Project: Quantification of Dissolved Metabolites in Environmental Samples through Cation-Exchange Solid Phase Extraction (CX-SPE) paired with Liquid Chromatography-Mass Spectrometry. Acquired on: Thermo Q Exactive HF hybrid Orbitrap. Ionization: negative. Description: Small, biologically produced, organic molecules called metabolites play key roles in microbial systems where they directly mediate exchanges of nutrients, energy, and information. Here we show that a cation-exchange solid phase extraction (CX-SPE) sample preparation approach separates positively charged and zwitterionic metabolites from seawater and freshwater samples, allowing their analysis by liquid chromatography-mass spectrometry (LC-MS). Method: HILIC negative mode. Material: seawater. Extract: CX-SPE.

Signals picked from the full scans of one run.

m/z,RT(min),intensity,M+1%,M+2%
183.004,1.67,2.7e5,-,-
108.020,1.67,1.6e5,-,-
163.076,1.67,1.3e5,-,-
169.086,1.67,1.3e5,-,-
102.055,1.67,1.2e5,-,-
135.044,1.67,1.2e5,-,-
225.056,1.67,1.1e5,-,-
211.097,1.67,1.1e5,-,-
94.029,1.67,9.8e4,-,-
208.934,1.67,9.4e4,-,-
149.009,1.67,9.1e4,-,-
167.053,1.69,1.3e5,-,-
63.961,1.69,1.2e5,-,-
160.051,1.69,1.1e5,-,-
123.067,1.71,2.9e5,-,-
107.024,1.71,2.7e5,-,-
175.062,1.71,2.7e5,-,-
138.066,1.71,2.7e5,-,-
108.056,1.71,2.7e5,-,-
162.067,1.71,2.6e5,-,-
173.083,1.71,2.6e5,-,-
172.062,1.71,2.4e5,-,-
185.118,1.71,2.3e5,-,-
135.067,1.71,2.1e5,-,-
162.078,1.71,2.1e5,-,-
67.029,1.71,2.0e5,-,-
121.040,1.71,1.9e5,-,-
134.071,1.71,1.7e5,-,-
202.073,1.71,1.7e5,-,-
174.078,1.71,1.5e5,-,-
188.093,1.71,1.5e5,-,-
61.998,1.71,1.4e5,-,-
148.062,1.71,1.3e5,-,-
161.046,1.71,1.3e5,-,-
203.093,1.71,1.3e5,-,-
243.993,1.71,1.2e5,-,-
216.089,1.71,1.2e5,-,-
211.134,1.71,1.0e5,-,-
107.037,1.71,1.0e5,-,-
146.035,1.71,1.0e5,-,-
135.030,1.71,9.2e4,-,-
179.034,1.71,9.0e4,-,-
164.082,1.71,9.0e4,-,-
142.040,1.71,8.4e4,-,-
228.161,1.71,8.2e4,-,-
134.059,1.71,6.7e4,-,-
244.029,1.72,2.5e5,-,-
189.113,1.72,1.2e5,-,-
183.999,1.72,7.7e4,-,-
79.956,1.74,2.0e5,-,-
227.071,1.74,1.9e5,-,-
168.102,1.74,7.1e4,-,-
117.928,1.74,5.4e4,-,-
167.836,1.74,4.0e4,-,-
231.992,1.75,7.9e4,-,-
257.240,1.75,5.1e4,-,-
135.970,1.75,4.5e4,-,-
185.154,1.75,4.4e4,-,-
112.998,1.77,1.3e5,-,-
212.986,1.77,5.4e4,-,-
201.982,1.79,1.9e5,-,-
165.019,1.79,1.4e5,-,-
167.053,1.79,1.0e5,-,-
226.181,1.79,5.0e4,-,-
201.113,1.80,1.5e5,-,-
205.087,1.80,1.4e5,-,-
201.149,1.80,7.2e4,-,-
226.995,1.80,5.9e4,-,-
84.027,1.80,5.9e4,-,-
180.030,1.80,5.4e4,-,-
107.049,1.80,5.1e4,-,-
87.019,1.80,3.9e4,-,-
225.023,1.82,1.9e5,-,-
245.140,1.82,1.6e5,-,-
155.107,1.82,9.6e4,-,-
260.130,1.82,7.2e4,-,-
151.039,1.82,6.5e4,-,-
127.112,1.82,6.4e4,-,-
99.080,1.82,6.1e4,-,-
259.119,1.82,6.0e4,-,-
169.123,1.82,4.5e4,-,-
170.118,1.82,4.4e4,-,-
93.008,1.83,2.1e5,-,-
198.079,1.83,2.1e5,-,-
144.056,1.83,2.1e5,-,-
146.072,1.83,2.0e5,-,-
189.078,1.83,1.9e5,-,-
116.024,1.83,1.8e5,-,-
119.060,1.83,1.6e5,-,-
200.094,1.83,1.4e5,-,-
183.067,1.83,1.2e5,-,-
184.062,1.83,1.2e5,-,-
119.024,1.83,1.2e5,-,-
156.056,1.83,1.1e5,-,-
173.046,1.83,1.1e5,-,-
133.040,1.83,1.1e5,-,-
199.134,1.83,1.1e5,-,-
158.072,1.83,1.1e5,-,-
169.052,1.83,8.8e4,-,-
115.029,1.83,8.0e4,-,-
